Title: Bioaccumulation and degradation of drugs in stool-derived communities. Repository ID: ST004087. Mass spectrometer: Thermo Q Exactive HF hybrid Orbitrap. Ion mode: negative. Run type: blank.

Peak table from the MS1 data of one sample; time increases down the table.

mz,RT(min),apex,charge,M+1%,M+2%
136.070,0.81,1.2e5,-,-,-
351.009,0.81,1.0e5,-,-,-
339.009,0.81,1.0e5,-,-,-
301.982,0.81,9.6e4,-,-,-
281.025,0.81,9.6e4,-,-,-
327.069,0.81,8.7e4,-,-,-
233.930,0.81,8.5e4,-,-,-
265.148,0.81,8.5e4,-,-,-
328.006,0.81,7.6e4,-,-,-
193.009,0.81,7.4e4,-,-,-
83.049,0.81,7.4e4,-,-,-
374.010,0.81,7.3e4,-,-,-
613.028,0.81,7.2e4,-,-,-
68.013,0.81,7.1e4,-,-,-
405.018,0.81,6.9e4,-,-,-
147.066,0.81,6.7e4,-,-,-
492.037,0.81,6.7e4,-,-,-
303.008,0.81,6.4e4,-,-,-
455.073,0.81,6.1e4,-,-,-
161.002,0.81,5.7e4,-,-,-
311.015,0.81,5.6e4,-,-,-
94.980,0.81,4.1e4,-,-,-
484.087,0.81,1.8e5,-,-,-
327.017,0.81,1.3e5,-,-,-
245.066,0.81,1.2e5,-,-,-
351.124,0.81,1.2e5,-,-,-
285.008,0.81,1.2e5,-,-,-
429.065,0.81,1.1e5,-,-,-
173.003,0.81,1.1e5,-,-,-
213.015,0.81,7.7e4,-,-,-
221.024,0.81,7.2e4,-,-,-
172.097,0.81,6.7e4,-,-,-
403.022,0.81,6.2e4,-,-,-
227.973,0.82,8.7e4,-,-,-
347.034,0.82,7.2e4,-,-,-
567.149,0.82,6.3e4,-,-,-
171.047,0.83,2.0e5,-,-,-
111.019,0.83,1.8e5,-,-,-
189.057,0.83,1.7e5,-,-,-
271.096,0.83,1.4e5,-,-,-
289.107,0.83,1.2e5,-,-,-
162.982,0.83,1.2e5,-,-,-
322.081,0.83,8.4e4,-,-,-
95.024,0.83,7.2e4,-,-,-
225.061,0.83,6.4e4,-,-,-
185.082,0.83,6.1e4,-,-,-
241.041,0.83,1.3e5,-,-,-
397.000,0.83,1.3e5,-,-,-
319.057,0.83,9.1e4,-,-,-
524.926,0.83,9.0e4,-,-,-
337.971,0.83,8.1e4,-,-,-
279.070,0.83,7.2e4,-,-,-
270.100,0.83,6.2e4,-,-,-
170.050,0.83,6.2e4,-,-,-
335.015,0.84,6.6e4,-,-,-
148.918,0.84,5.6e4,-,-,-
386.972,0.84,5.1e4,-,-,-
217.052,0.85,1.4e5,-,-,-
132.014,0.85,8.7e4,-,-,-
153.030,0.85,4.9e4,-,-,-
114.933,0.85,4.8e4,-,-,-
231.029,0.85,4.5e4,-,-,-
319.231,0.85,3.5e4,-,-,-
234.947,0.86,5.4e4,-,-,-
185.865,0.86,4.7e4,-,-,-
109.009,0.86,4.3e4,-,-,-
415.022,0.86,3.9e4,-,-,-
161.935,0.86,3.8e4,-,-,-
97.065,0.86,3.3e4,-,-,-
75.008,0.86,1.9e5,-,-,-
73.029,0.86,1.9e5,-,-,-
179.014,0.86,1.8e5,-,-,-
312.965,0.86,1.0e5,-,-,-
88.008,0.86,8.4e4,-,-,-
153.015,0.86,7.6e4,-,-,-
199.941,0.86,3.4e4,-,-,-
482.789,0.86,3.3e4,-,-,-
244.975,0.87,2.0e5,-,-,-
216.944,0.87,9.4e4,-,-,-
252.981,0.87,6.5e4,-,-,-
190.976,0.87,5.9e4,-,-,-
262.950,0.87,5.4e4,-,-,-
334.864,0.87,4.9e4,-,-,-
128.009,0.87,4.8e4,-,-,-
150.026,0.87,4.7e4,-,-,-
85.029,0.87,4.2e4,-,-,-
133.008,0.87,4.2e4,-,-,-
158.012,0.87,4.2e4,-,-,-
161.026,0.87,4.0e4,-,-,-
177.022,0.87,2.8e4,-,-,-
133.011,0.88,2.1e5,-,-,-
238.912,0.88,1.2e5,-,-,-
107.012,0.88,1.2e5,-,-,-
61.009,0.88,1.1e5,-,-,-
151.022,0.88,1.0e5,-,-,-
151.019,0.88,8.6e4,-,-,-
202.998,0.88,8.0e4,-,-,-
203.021,0.88,7.9e4,-,-,-
91.019,0.88,7.8e4,-,-,-
150.023,0.88,6.9e4,-,-,-
216.877,0.88,4.7e4,-,-,-
109.010,0.88,4.3e4,-,-,-
130.017,0.88,4.0e4,-,-,-
195.026,0.88,3.8e4,-,-,-
130.114,0.88,3.6e4,-,-,-
201.124,0.88,3.3e4,-,-,-
299.032,0.88,3.2e4,-,-,-
103.024,0.88,3.1e4,-,-,-
124.954,0.88,3.0e4,-,-,-
187.928,0.88,2.9e4,-,-,-
160.935,0.89,2.1e5,-,-,-
178.018,0.89,1.3e5,-,-,-
132.015,0.89,1.1e5,-,-,-
219.009,0.89,7.5e4,-,-,-
106.016,0.89,5.0e4,-,-,-
164.983,0.89,4.8e4,-,-,-
146.971,0.89,4.5e4,-,-,-
198.954,0.89,4.1e4,-,-,-
241.033,0.89,3.9e4,-,-,-
273.098,0.89,3.7e4,-,-,-
109.029,0.89,3.5e4,-,-,-
203.014,0.89,3.3e4,-,-,-
131.013,0.89,5.2e4,-,-,-
228.883,0.89,5.1e4,-,-,-
262.942,0.89,4.7e4,-,-,-
265.850,0.89,4.3e4,-,-,-
298.879,0.89,3.6e4,-,-,-
139.986,0.89,3.4e4,-,-,-
272.971,0.90,1.1e5,-,-,-
159.939,0.90,6.1e4,-,-,-
212.985,0.90,3.7e4,-,-,-
349.030,0.90,2.6e4,-,-,-
138.987,0.90,2.0e5,-,-,-
112.990,0.90,6.3e4,-,-,-
137.990,0.90,6.1e4,-,-,-
130.059,0.90,4.5e4,-,-,-
237.916,0.90,4.0e4,-,-,-
218.013,0.90,2.8e4,-,-,-
112.962,0.91,1.8e5,-,-,-
200.950,0.91,4.3e4,-,-,-
298.943,0.91,3.0e4,-,-,-
245.067,0.91,2.7e4,-,-,-
184.993,0.91,5.4e4,-,-,-
77.004,0.91,3.6e4,-,-,-
121.010,0.91,2.9e4,-,-,-
267.026,0.91,2.5e4,-,-,-
145.014,0.92,4.7e4,-,-,-
100.953,0.92,3.4e4,-,-,-
301.049,0.92,2.9e4,-,-,-
134.014,0.92,8.4e4,-,-,-
233.971,0.92,5.5e4,-,-,-
128.009,0.92,5.1e4,-,-,-
174.964,0.92,5.1e4,-,-,-
144.038,0.92,3.9e4,-,-,-
244.959,0.92,2.6e4,-,-,-
118.992,0.93,5.1e4,-,-,-
401.042,0.93,3.3e4,-,-,-
129.936,0.94,7.6e4,-,-,-
166.050,0.94,4.2e4,-,-,-
417.037,0.94,3.2e4,-,-,-
431.016,0.94,3.1e4,-,-,-
225.016,0.94,3.0e4,-,-,-
269.042,0.94,2.8e4,-,-,-
113.007,0.94,1.9e5,-,-,-
91.019,0.94,8.1e4,-,-,-
183.128,0.94,5.0e4,-,-,-
326.830,0.94,4.2e4,-,-,-
192.993,0.94,3.5e4,-,-,-
185.002,0.94,3.5e4,-,-,-
200.093,0.94,2.9e4,-,-,-
242.907,0.94,2.9e4,-,-,-
140.996,0.94,2.8e4,-,-,-
384.845,0.95,5.0e4,-,-,-
139.001,0.95,3.1e4,-,-,-
164.035,0.95,3.0e4,-,-,-
294.831,0.95,3.0e4,-,-,-
187.928,0.95,3.0e4,-,-,-
259.119,0.95,2.7e4,-,-,-
276.018,0.96,9.9e4,-,-,-
285.909,0.96,8.4e4,-,-,-
261.098,0.96,4.2e4,-,-,-
297.017,0.96,3.2e4,-,-,-
449.044,0.96,2.8e4,-,-,-
112.989,0.96,5.4e4,-,-,-
185.045,0.96,5.3e4,-,-,-
157.011,0.96,4.6e4,-,-,-
183.007,0.96,3.5e4,-,-,-
94.029,0.96,3.0e4,-,-,-
163.021,0.96,2.7e4,-,-,-
115.020,0.96,2.6e4,-,-,-
113.007,0.97,1.8e5,-,-,-
227.056,0.97,3.5e4,-,-,-
183.036,0.98,3.6e4,-,-,-
112.990,0.98,6.2e4,-,-,-
190.878,0.98,4.1e4,-,-,-
325.031,0.98,2.7e4,-,-,-
114.933,0.99,3.9e4,-,-,-
188.949,0.99,6.0e4,-,-,-
435.028,0.99,3.3e4,-,-,-
171.946,0.99,3.3e4,-,-,-
121.010,0.99,2.5e4,-,-,-
206.915,1.00,1.3e5,-,-,-
147.066,1.00,4.4e4,-,-,-
172.954,1.00,4.1e4,-,-,-
363.009,1.00,4.0e4,-,-,-
257.948,1.00,3.7e4,-,-,-
417.037,1.00,3.4e4,-,-,-
241.911,1.00,3.2e4,-,-,-
99.044,1.01,1.4e5,-,-,-
288.965,1.01,4.6e4,-,-,-
252.994,1.01,4.6e4,-,-,-
211.022,1.01,4.3e4,-,-,-
219.845,1.01,3.4e4,-,-,-
91.019,1.01,6.6e4,-,-,-
185.006,1.01,6.3e4,-,-,-
284.932,1.01,4.5e4,-,-,-
208.912,1.01,4.0e4,-,-,-
357.000,1.01,3.6e4,-,-,-
383.034,1.01,3.5e4,-,-,-
218.988,1.01,3.4e4,-,-,-
451.040,1.01,3.4e4,-,-,-
389.006,1.01,3.2e4,-,-,-
201.997,1.01,3.0e4,-,-,-
263.035,1.01,2.7e4,-,-,-
216.944,1.02,2.2e5,-,-,-
109.029,1.02,3.8e4,-,-,-
243.087,1.02,3.7e4,-,-,-
203.092,1.02,3.4e4,-,-,-
174.977,1.02,3.4e4,-,-,-
247.082,1.02,3.3e4,-,-,-
90.933,1.02,3.2e4,-,-,-
150.001,1.02,3.0e4,-,-,-
264.947,1.02,2.7e4,-,-,-
407.034,1.02,2.6e4,-,-,-
174.926,1.02,2.5e4,-,-,-
99.008,1.02,9.5e4,-,-,-
233.935,1.02,3.9e4,-,-,-
319.021,1.02,3.7e4,-,-,-
152.035,1.02,3.5e4,-,-,-
183.007,1.02,3.0e4,-,-,-
293.007,1.02,2.3e4,-,-,-
355.003,1.02,2.2e4,-,-,-
222.983,1.03,4.2e4,-,-,-
178.993,1.03,3.2e4,-,-,-
142.928,1.03,2.8e4,-,-,-
285.037,1.03,4.3e4,-,-,-
345.018,1.03,3.3e4,-,-,-
235.909,1.03,3.3e4,-,-,-
139.001,1.03,3.3e4,-,-,-
206.988,1.04,4.6e4,-,-,-
247.020,1.04,3.4e4,-,-,-
368.999,1.04,2.9e4,-,-,-
161.003,1.04,2.9e4,-,-,-
145.930,1.04,2.6e4,-,-,-
329.043,1.04,2.4e4,-,-,-
137.024,1.04,1.1e5,-,-,-
128.009,1.04,5.1e4,-,-,-
387.010,1.04,3.5e4,-,-,-
225.015,1.04,3.3e4,-,-,-
327.027,1.04,3.3e4,-,-,-
128.061,1.04,2.8e4,-,-,-
383.051,1.04,2.8e4,-,-,-
401.006,1.04,2.6e4,-,-,-
169.050,1.05,9.3e4,-,-,-
190.977,1.05,5.1e4,-,-,-
299.033,1.05,3.5e4,-,-,-
326.188,1.05,3.3e4,-,-,-
294.831,1.05,3.2e4,-,-,-
147.006,1.05,3.1e4,-,-,-
401.025,1.05,3.0e4,-,-,-
201.124,1.05,2.9e4,-,-,-
262.002,1.05,6.7e4,-,-,-
243.007,1.05,3.8e4,-,-,-
265.031,1.05,3.4e4,-,-,-
349.030,1.05,3.2e4,-,-,-
153.016,1.05,3.1e4,-,-,-
233.024,1.05,2.6e4,-,-,-
239.903,1.06,6.7e4,-,-,-
261.017,1.06,3.7e4,-,-,-
265.851,1.06,3.5e4,-,-,-
433.012,1.06,3.0e4,-,-,-
312.172,1.06,3.0e4,-,-,-
242.990,1.06,3.5e4,-,-,-
121.010,1.06,3.5e4,-,-,-
162.998,1.06,2.9e4,-,-,-
295.021,1.07,3.5e4,-,-,-
118.040,1.07,3.1e4,-,-,-
180.027,1.07,3.1e4,-,-,-
272.883,1.07,3.0e4,-,-,-
336.993,1.07,2.9e4,-,-,-
431.034,1.07,2.9e4,-,-,-
349.050,1.07,2.5e4,-,-,-
207.139,1.07,5.1e4,-,-,-
225.088,1.07,4.3e4,-,-,-
269.042,1.07,4.0e4,-,-,-
293.006,1.07,3.6e4,-,-,-
411.046,1.07,3.5e4,-,-,-
187.928,1.07,3.2e4,-,-,-
105.018,1.07,2.9e4,-,-,-
427.040,1.07,2.9e4,-,-,-
461.044,1.07,2.7e4,-,-,-
91.029,1.07,2.7e4,-,-,-
264.947,1.07,2.6e4,-,-,-
431.052,1.07,2.4e4,-,-,-
463.040,1.07,2.4e4,-,-,-
221.903,1.08,6.0e4,-,-,-
293.025,1.08,3.4e4,-,-,-
379.022,1.08,3.1e4,-,-,-
250.995,1.08,3.0e4,-,-,-
477.038,1.08,2.9e4,-,-,-
497.026,1.08,2.2e4,-,-,-
108.045,1.09,3.3e4,-,-,-
143.071,1.09,3.2e4,-,-,-
198.018,1.09,3.1e4,-,-,-
347.016,1.09,3.1e4,-,-,-
169.086,1.09,3.1e4,-,-,-
229.072,1.09,2.9e4,-,-,-
329.024,1.09,2.8e4,-,-,-
153.899,1.09,2.8e4,-,-,-
82.040,1.09,2.5e4,-,-,-
173.926,1.09,2.0e5,-,-,-
213.040,1.09,6.1e4,-,-,-
395.015,1.09,3.2e4,-,-,-
433.032,1.09,3.2e4,-,-,-
192.023,1.09,3.1e4,-,-,-
199.002,1.09,3.0e4,-,-,-
156.030,1.09,2.8e4,-,-,-
201.018,1.09,2.7e4,-,-,-
173.118,1.09,2.4e4,-,-,-
278.188,1.10,3.4e4,-,-,-
192.066,1.10,3.3e4,-,-,-
172.957,1.10,3.2e4,-,-,-
235.909,1.10,2.7e4,-,-,-
174.926,1.10,3.3e4,-,-,-
417.019,1.10,3.2e4,-,-,-
150.001,1.10,2.9e4,-,-,-
200.034,1.10,2.3e4,-,-,-
378.810,1.10,2.3e4,-,-,-
212.916,1.11,3.3e4,-,-,-
124.954,1.11,3.1e4,-,-,-
248.999,1.11,3.1e4,-,-,-
275.906,1.11,3.0e4,-,-,-
292.204,1.11,2.6e4,-,-,-
243.087,1.11,3.8e4,-,-,-
297.017,1.11,3.3e4,-,-,-
419.016,1.11,2.9e4,-,-,-
119.024,1.11,2.9e4,-,-,-
467.034,1.11,2.5e4,-,-,-
198.954,1.12,3.1e4,-,-,-
399.046,1.12,2.6e4,-,-,-
185.082,1.12,3.0e4,-,-,-
152.035,1.12,2.8e4,-,-,-
242.990,1.12,2.7e4,-,-,-
385.012,1.12,2.6e4,-,-,-
142.928,1.13,3.5e4,-,-,-
161.002,1.13,3.2e4,-,-,-
215.877,1.13,2.7e4,-,-,-
112.040,1.13,2.6e4,-,-,-
137.024,1.13,8.9e4,-,-,-
287.013,1.13,6.1e4,-,-,-
215.051,1.13,3.6e4,-,-,-
325.031,1.13,3.5e4,-,-,-
198.018,1.13,2.9e4,-,-,-
324.993,1.13,2.9e4,-,-,-
449.025,1.13,2.6e4,-,-,-
293.176,1.14,8.3e4,-,-,-
301.048,1.14,3.9e4,-,-,-
609.558,1.14,3.4e4,-,-,-
94.029,1.14,3.0e4,-,-,-
397.013,1.14,3.0e4,-,-,-
117.918,1.14,2.9e4,-,-,-
171.030,1.14,1.2e5,-,-,-
127.003,1.14,8.4e4,-,-,-
435.028,1.14,4.3e4,-,-,-
345.018,1.14,4.0e4,-,-,-
388.841,1.14,4.0e4,-,-,-
399.027,1.14,3.9e4,-,-,-
164.996,1.14,3.3e4,-,-,-
196.022,1.14,3.2e4,-,-,-
427.022,1.14,2.8e4,-,-,-
387.010,1.14,2.8e4,-,-,-
227.104,1.14,2.3e4,-,-,-
391.002,1.14,2.2e4,-,-,-
233.004,1.15,5.1e4,-,-,-
92.025,1.15,4.3e4,-,-,-
334.997,1.15,4.1e4,-,-,-
190.975,1.15,4.0e4,-,-,-
180.027,1.15,4.0e4,-,-,-
445.032,1.15,3.6e4,-,-,-
243.007,1.15,3.5e4,-,-,-
296.998,1.15,3.3e4,-,-,-
365.007,1.15,3.2e4,-,-,-
383.051,1.15,3.0e4,-,-,-
247.020,1.15,3.0e4,-,-,-
142.992,1.15,2.7e4,-,-,-
425.025,1.16,2.8e4,-,-,-
149.024,1.16,2.6e4,-,-,-
212.916,1.16,2.4e4,-,-,-
409.031,1.16,2.3e4,-,-,-
100.952,1.16,2.8e4,-,-,-
